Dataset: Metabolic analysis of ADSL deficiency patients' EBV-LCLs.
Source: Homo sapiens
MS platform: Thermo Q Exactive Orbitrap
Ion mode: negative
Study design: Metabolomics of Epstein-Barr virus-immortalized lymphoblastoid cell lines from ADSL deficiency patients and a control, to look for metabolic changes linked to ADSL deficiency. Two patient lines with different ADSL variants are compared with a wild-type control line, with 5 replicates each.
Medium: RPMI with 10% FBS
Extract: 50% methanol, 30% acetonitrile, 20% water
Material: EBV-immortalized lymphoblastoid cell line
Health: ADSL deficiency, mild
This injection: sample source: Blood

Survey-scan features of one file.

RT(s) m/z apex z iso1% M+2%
435 179.056 4.1e5 1 11 -
435 346.872 7.2e4 - - -
435 151.076 4.6e4 - - -
437 98.025 4.4e5 - - -
437 242.042 1.5e5 - - -
437 308.013 1.2e5 - - -
437 348.006 8.3e4 - - -
437 417.189 5.8e4 - - -
437 453.970 4.8e4 - - -
438 258.982 3.4e5 - - -
438 260.980 3.2e5 - - -
438 223.798 1.9e5 - - -
438 360.131 1.1e5 - - -
438 187.109 5.3e4 - - -
439 242.052 3.1e5 - - -
439 202.049 3.0e5 - - -
439 113.025 2.2e5 - - -
439 127.897 2.0e5 - - -
439 282.252 5.9e4 - - -
439 219.142 5.6e4 - - -
440 125.900 4.6e5 - - -
440 249.171 8.1e4 - - -
440 94.977 5.8e4 - - -
440 354.033 5.0e4 - - -
442 71.014 1.4e5 - - -
442 114.936 1.1e5 - - -
442 181.029 5.6e4 - - -
442 211.061 4.6e4 - - -
443 413.978 8.6e4 - - -
444 76.970 3.0e5 - - -
444 349.162 6.1e4 - - -
444 163.040 5.5e4 - - -
444 222.791 4.5e4 - - -
445 190.072 6.2e4 - - -
445 371.066 5.3e4 - - -
447 167.071 6.6e4 - - -
447 241.072 4.6e4 - - -
448 83.014 4.9e4 - - -
448 160.098 4.8e4 - - -
449 211.001 3.3e5 - - -
449 76.970 3.3e5 - - -
451 114.936 9.4e4 - - -
451 72.993 5.9e4 - - -
451 269.212 5.5e4 - - -
452 222.098 5.0e5 1 10 -
453 227.079 7.6e4 - - -
453 140.035 6.3e4 - - -
453 189.041 5.1e4 - - -
454 101.024 5.6e5 - - -
454 97.004 6.5e4 - - -
454 149.024 4.8e4 - - -
456 114.936 9.5e4 - - -
456 246.981 8.7e4 - - -
456 155.035 6.7e4 - - -
456 211.098 6.2e4 - - -
456 203.093 5.9e4 - - -
456 147.007 4.9e4 - - -
456 253.217 4.8e4 - - -
456 179.019 4.5e4 - - -
457 85.030 4.5e5 - - -
457 212.835 2.0e5 - - -
457 216.830 9.6e4 - - -
457 206.103 6.6e4 - - -
457 141.017 6.4e4 - - -
458 240.144 1.1e5 - - -
458 312.953 5.7e4 - - -
459 157.037 5.7e5 1 6 -
461 94.984 6.8e4 - - -
461 281.140 5.9e4 - - -
461 166.013 5.2e4 - - -
462 125.900 4.2e5 - - -
462 149.046 9.0e4 - - -
462 94.978 7.1e4 - - -
462 315.058 6.7e4 - - -
462 144.030 4.9e4 - - -
462 297.135 4.7e4 - - -
462 330.172 4.6e4 - - -
463 224.999 5.4e4 - - -
463 165.005 5.3e4 - - -
464 277.087 7.2e4 - - -
464 219.207 5.4e4 - - -
464 219.141 5.2e4 - - -
464 386.183 4.8e4 - - -
464 94.971 4.7e4 - - -
466 144.103 5.0e4 - - -
466 330.862 4.8e4 - - -
468 73.030 5.5e5 - - -
468 206.950 1.4e5 - - -
468 221.150 8.6e4 - - -
468 111.009 4.9e4 - - -
468 253.087 4.7e4 - - -
469 114.936 1.1e5 - - -
469 298.047 5.1e4 - - -
471 76.970 3.3e5 - - -
471 171.032 7.1e4 - - -
471 283.155 5.5e4 - - -
471 219.161 4.6e4 - - -
472 95.980 4.7e5 - - -
472 253.093 5.1e4 - - -
472 220.767 4.7e4 - - -
473 202.072 6.7e4 - - -
477 76.970 3.3e5 - - -
477 114.902 1.3e5 - - -
477 116.900 5.3e4 - - -
477 130.059 5.0e4 - - -
481 78.919 2.5e5 - - -
481 173.118 6.1e4 - - -
481 166.034 5.6e4 - - -
481 338.004 5.3e4 - - -
481 309.996 4.8e4 - - -
482 214.833 2.2e5 1 13 -
482 204.031 7.2e4 - - -
482 346.995 6.1e4 - - -
482 143.916 5.2e4 - - -
482 270.003 4.6e4 - - -
483 85.030 4.2e5 - - -
483 312.915 1.0e5 - - -
483 95.976 9.4e4 - - -
483 227.129 5.7e4 - - -
483 248.021 5.2e4 - - -
483 136.040 4.5e4 - - -
484 132.929 6.6e4 - - -
484 94.993 6.3e4 - - -
484 286.078 5.5e4 - - -
486 199.007 1.1e5 - - -
486 346.118 1.1e5 - - -
486 97.030 8.4e4 - - -
486 203.054 7.8e4 - - -
486 135.971 5.7e4 - - -
488 219.046 2.9e5 - - -
488 134.895 1.1e5 - - -
488 259.059 5.4e4 - - -
488 163.077 5.2e4 - - -
490 142.051 1.8e5 - - -
491 348.870 5.4e4 - - -
491 186.077 5.3e4 - - -
491 255.124 4.5e4 - - -
492 85.030 4.8e5 - - -
492 131.013 8.3e4 - - -
492 244.171 5.3e4 - - -
493 195.906 1.1e5 - - -
493 351.178 1.0e5 - - -
493 245.114 8.5e4 - - -
493 267.025 7.6e4 - - -
493 94.984 6.9e4 - - -
493 174.962 6.7e4 - - -
493 337.907 5.4e4 - - -
493 332.860 5.1e4 - - -
495 179.056 3.4e5 - - -
495 184.968 2.7e5 - - -
495 117.929 6.4e4 - - -
495 169.123 6.2e4 - - -
496 262.996 3.5e5 - - -
496 166.957 1.6e5 - - -
496 272.884 1.0e5 - - -
496 280.983 7.7e4 - - -
496 419.204 6.4e4 - - -
496 391.572 5.3e4 - - -
497 290.029 8.8e4 - - -
498 125.900 4.0e5 - - -
498 124.040 1.1e5 - - -
498 137.001 5.5e4 - - -
498 313.130 5.1e4 - - -
498 111.009 4.5e4 - - -
500 244.067 3.2e5 - - -
501 173.093 3.7e5 - - -
501 784.152 1.0e5 - - -
501 156.030 4.8e4 - - -
502 260.998 3.7e5 - - -
502 444.199 5.8e4 - - -
503 96.960 4.2e5 - - -
503 219.144 4.7e4 - - -
503 168.067 4.7e4 - - -
503 255.088 4.4e4 - - -
505 76.970 3.8e5 - - -
505 272.922 7.7e4 - - -
506 125.900 3.9e5 - - -
506 173.082 1.2e5 - - -
506 114.936 1.0e5 - - -
506 381.204 6.9e4 - - -
506 272.019 5.3e4 - - -
506 121.066 5.1e4 - - -
507 155.947 6.1e4 - - -
507 269.249 4.8e4 - - -
508 204.913 6.2e4 - - -
510 244.906 6.7e4 - - -
512 76.970 3.3e5 - - -
512 377.983 9.6e4 - - -
512 266.741 5.5e4 - - -
512 252.169 5.4e4 - - -
514 162.960 5.7e5 - - -
514 95.980 5.1e5 - - -
514 174.955 3.0e5 - - -
514 206.047 1.8e5 - - -
514 312.012 1.5e5 - - -
514 400.868 1.3e5 - - -
514 140.978 1.0e5 - - -
514 233.924 8.2e4 - - -
514 134.973 7.3e4 - - -
514 417.976 5.5e4 - - -
514 328.880 4.7e4 - - -
515 267.160 4.9e4 - - -
516 136.863 5.1e5 - - -
516 146.966 4.0e5 - - -
516 167.058 2.6e5 - - -
516 235.954 2.3e5 - - -
516 204.099 6.8e4 - - -
517 122.968 1.7e5 - - -
519 228.932 5.6e5 - - -
519 178.072 9.8e4 - - -
519 131.046 8.8e4 - - -
519 191.020 4.7e4 - - -
520 194.906 5.8e5 - - -
520 96.978 3.6e5 - - -
520 180.813 1.7e5 - - -
520 310.902 7.8e4 - - -
520 114.936 7.8e4 - - -
520 140.986 6.7e4 - - -
520 103.015 6.6e4 - - -
520 220.767 6.4e4 - - -
521 334.897 2.3e5 - - -
521 221.067 5.8e4 - - -
521 281.003 5.6e4 - - -
521 220.083 4.6e4 - - -
522 176.817 2.4e5 - - -
522 224.763 1.1e5 - - -
524 140.919 1.6e5 - - -
524 252.884 1.5e5 - - -
524 234.922 6.8e4 - - -
524 321.002 6.6e4 - - -
524 177.040 6.0e4 - - -
524 111.009 5.1e4 - - -
525 222.765 1.3e5 - - -
525 156.943 1.2e5 - - -
525 268.925 9.0e4 - - -
525 268.740 6.1e4 - - -
525 202.072 4.6e4 - - -
526 178.815 3.7e5 - - -
526 80.917 3.1e5 - - -
526 188.939 2.5e5 - - -
526 302.073 1.4e5 - - -
526 313.931 1.3e5 - - -
526 319.004 6.9e4 - - -
526 222.915 6.5e4 - - -
526 219.140 5.0e4 - - -
528 173.957 3.9e5 - - -
528 294.904 2.2e5 - - -
528 250.037 1.2e5 - - -
529 154.947 5.0e5 - - -
529 94.992 7.8e4 - - -
529 262.908 5.5e4 - - -
529 172.993 5.3e4 - - -
529 233.103 4.6e4 - - -
530 254.882 1.7e5 - - -
531 208.935 5.8e5 - - -
531 136.863 4.4e5 - - -
531 215.033 3.0e5 - - -
531 210.932 2.1e5 - - -
531 286.912 1.6e5 - - -
531 275.054 1.6e5 - - -
531 242.052 1.0e5 - - -
531 239.077 8.7e4 - - -
531 217.030 7.9e4 - - -
533 211.001 2.2e5 - - -
533 168.050 2.0e5 1 19 -
533 258.982 7.3e4 - - -
534 76.970 3.4e5 - - -
534 194.940 7.3e4 - - -
534 94.972 6.7e4 - - -
534 172.024 5.0e4 - - -
535 283.078 6.4e4 - - -
536 351.962 7.0e4 - - -
538 203.029 1.6e5 - - -
538 202.033 1.1e5 - - -
538 245.997 8.5e4 - - -
538 260.980 7.1e4 - - -
538 300.130 5.0e4 - - -
539 298.115 4.5e5 1 9 -
539 259.091 2.9e5 - - -
539 158.043 1.9e5 - - -
539 94.993 7.1e4 - - -
539 118.046 6.7e4 - - -
539 257.103 5.5e4 - - -
540 125.900 3.4e5 - - -
540 369.994 1.3e5 - - -
540 149.097 1.1e5 - - -
540 170.082 1.1e5 - - -
540 358.137 1.1e5 - - -
540 194.869 8.3e4 - - -
540 285.990 7.3e4 - - -
540 180.025 5.7e4 - - -
540 256.086 5.6e4 - - -
540 153.056 5.5e4 - - -
541 124.002 1.2e5 - - -
541 198.077 4.5e4 - - -
543 269.964 2.1e5 - - -
543 72.009 1.5e5 - - -
543 293.015 8.5e4 - - -
543 294.013 7.4e4 - - -
543 375.929 6.0e4 - - -
543 339.141 5.8e4 - - -
543 330.171 4.6e4 - - -
544 265.048 3.2e5 - - -
544 290.089 1.7e5 - - -
544 328.125 1.2e5 - - -
544 383.115 1.1e5 - - -
544 327.022 4.9e4 - - -
544 288.993 4.8e4 - - -
545 208.985 3.5e5 - - -
545 335.936 9.0e4 - - -
545 169.066 8.0e4 - - -
545 159.103 7.4e4 - - -
545 127.006 5.1e4 - - -
545 212.093 4.6e4 - - -
545 85.013 4.6e4 - - -
546 308.099 2.9e5 - - -
546 124.001 1.4e5 - - -
546 74.025 1.3e5 - - -
546 92.026 7.8e4 - - -
546 416.961 7.7e4 - - -
546 523.965 7.3e4 - - -
546 176.056 6.7e4 - - -
546 197.082 6.5e4 - - -
546 272.063 6.3e4 - - -
548 124.002 3.7e5 - - -
548 185.046 7.9e4 - - -
548 241.072 6.5e4 - - -
548 213.150 5.2e4 - - -
548 130.059 5.0e4 - - -
549 215.093 1.3e5 - - -
549 313.052 1.1e5 - - -
549 378.098 1.1e5 - - -
549 123.990 1.1e5 - - -
549 219.167 1.1e5 - - -
549 371.066 7.8e4 - - -
549 283.119 6.0e4 - - -
550 73.030 5.5e5 - - -
550 418.001 3.0e5 - - -
550 690.013 8.8e4 - - -
550 120.046 7.7e4 - - -
550 193.087 7.5e4 - - -
550 209.067 7.5e4 - - -
550 109.030 7.2e4 - - -
550 209.082 5.7e4 - - -
550 252.169 5.3e4 - - -
550 170.046 5.2e4 - - -
550 156.030 4.5e4 - - -
551 334.082 4.4e5 1 13 -
551 124.021 4.1e5 - - -
551 310.997 3.2e5 - - -
551 299.969 2.7e5 - - -
551 543.016 1.9e5 - - -
551 564.998 1.6e5 - - -
551 396.019 1.1e5 - - -
551 357.940 9.2e4 - - -
551 153.092 8.1e4 - - -
551 121.992 7.4e4 - - -
551 269.140 6.0e4 - - -
551 139.076 5.6e4 - - -
551 711.995 5.2e4 - - -
551 419.997 5.1e4 - - -
551 149.024 5.0e4 - - -
553 205.832 1.7e5 - - -
553 79.957 1.6e5 - - -
553 123.969 1.1e5 - - -
553 793.046 5.7e4 - - -
553 506.218 5.4e4 - - -
553 219.087 5.4e4 - - -
553 166.040 4.7e4 - - -
554 85.030 4.7e5 - - -
554 207.990 3.9e5 - - -
554 335.096 3.6e5 - - -
554 116.900 6.7e4 - - -
554 165.996 6.0e4 - - -
554 160.849 5.6e4 - - -
554 273.008 5.5e4 - - -
554 181.087 5.5e4 - - -
555 125.900 3.4e5 - - -
555 79.957 3.4e5 - - -
555 521.034 2.7e5 - - -
555 499.052 1.9e5 - - -
555 646.049 1.3e5 - - -
555 624.067 1.2e5 - - -
555 145.062 9.9e4 - - -
555 106.981 9.1e4 - - -
555 305.045 8.6e4 - - -
555 306.087 6.7e4 - - -
556 105.936 4.2e5 - - -
556 156.067 1.8e5 - - -
556 203.834 1.5e5 - - -
556 197.975 1.2e5 - - -
556 190.016 8.8e4 - - -
556 771.064 7.4e4 - - -
556 815.027 6.0e4 - - -
556 337.906 5.6e4 - - -
556 169.123 5.5e4 - - -
558 124.004 4.5e5 - - -
558 345.098 1.4e5 - - -
558 124.016 1.2e5 - - -
558 123.970 1.1e5 - - -
